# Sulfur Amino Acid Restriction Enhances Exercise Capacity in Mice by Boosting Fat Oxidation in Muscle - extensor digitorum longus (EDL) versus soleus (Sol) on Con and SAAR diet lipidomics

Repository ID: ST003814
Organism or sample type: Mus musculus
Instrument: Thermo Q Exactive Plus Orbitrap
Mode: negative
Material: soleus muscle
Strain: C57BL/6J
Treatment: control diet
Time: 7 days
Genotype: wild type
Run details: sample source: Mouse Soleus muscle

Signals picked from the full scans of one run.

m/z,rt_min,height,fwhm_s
217.108,20.22,2.5e5,80
459.224,20.22,1.8e5,78
725.642,20.22,1.6e5,28
787.828,20.22,1.4e5,52
867.722,20.25,2.5e5,7
473.240,20.25,1.8e5,80
493.266,20.25,1.8e5,75
401.218,20.25,1.7e5,81
891.766,20.27,4.1e5,8
605.624,20.27,1.7e5,35
487.255,20.27,1.4e5,81
389.182,20.29,2.9e5,71
253.093,20.29,2.5e5,67
433.208,20.29,2.0e5,68
459.260,20.29,1.4e5,73
917.782,20.32,1.2e6,11
893.737,20.32,5.3e5,10
437.208,20.32,3.0e5,67
235.974,20.32,1.7e5,67
421.209,20.32,1.6e5,80
405.213,20.34,2.6e5,74
463.256,20.34,1.6e5,75
447.260,20.34,1.5e5,70
523.276,20.34,1.4e5,78
507.354,20.34,1.4e5,74
357.192,20.36,2.6e5,77
275.150,20.36,2.2e5,78
389.218,20.36,2.1e5,71
433.245,20.36,2.0e5,75
405.286,20.39,2.5e5,64
347.171,20.39,2.5e5,78
447.224,20.39,2.4e5,75
476.338,20.39,1.7e5,64
451.256,20.39,1.7e5,78
445.208,20.39,1.7e5,77
407.193,20.39,1.6e5,75
517.266,20.39,1.5e5,74
653.537,20.39,1.5e5,38
317.161,20.41,4.4e5,75
209.067,20.41,3.1e5,64
387.203,20.41,2.9e5,81
479.323,20.41,2.0e5,66
475.255,20.41,2.0e5,74
419.229,20.41,1.9e5,73
749.988,20.41,1.9e5,68
533.297,20.41,1.4e5,74
375.181,20.43,2.7e5,74
461.240,20.43,2.2e5,75
445.244,20.43,2.1e5,77
477.270,20.43,1.8e5,74
679.553,20.43,1.4e5,40
431.337,20.46,8.4e5,74
207.031,20.48,1.9e5,84
393.268,20.48,1.5e5,32
449.293,20.50,1.9e5,32
451.290,20.50,1.9e5,33
509.314,20.50,1.6e5,31
479.250,20.50,1.4e5,77
969.813,20.53,6.3e5,11
789.691,20.55,4.9e5,8
633.656,20.60,4.5e5,28
619.641,20.60,1.5e5,14
972.788,20.62,6.2e5,10
907.754,20.62,2.4e5,10
801.843,20.62,1.7e5,18
971.783,20.67,3.5e5,10
671.563,20.67,2.1e5,8
933.769,20.69,5.2e5,10
895.753,20.73,8.8e5,8
919.797,20.73,2.0e5,8
945.814,20.80,5.8e5,10
971.829,20.87,3.6e5,10
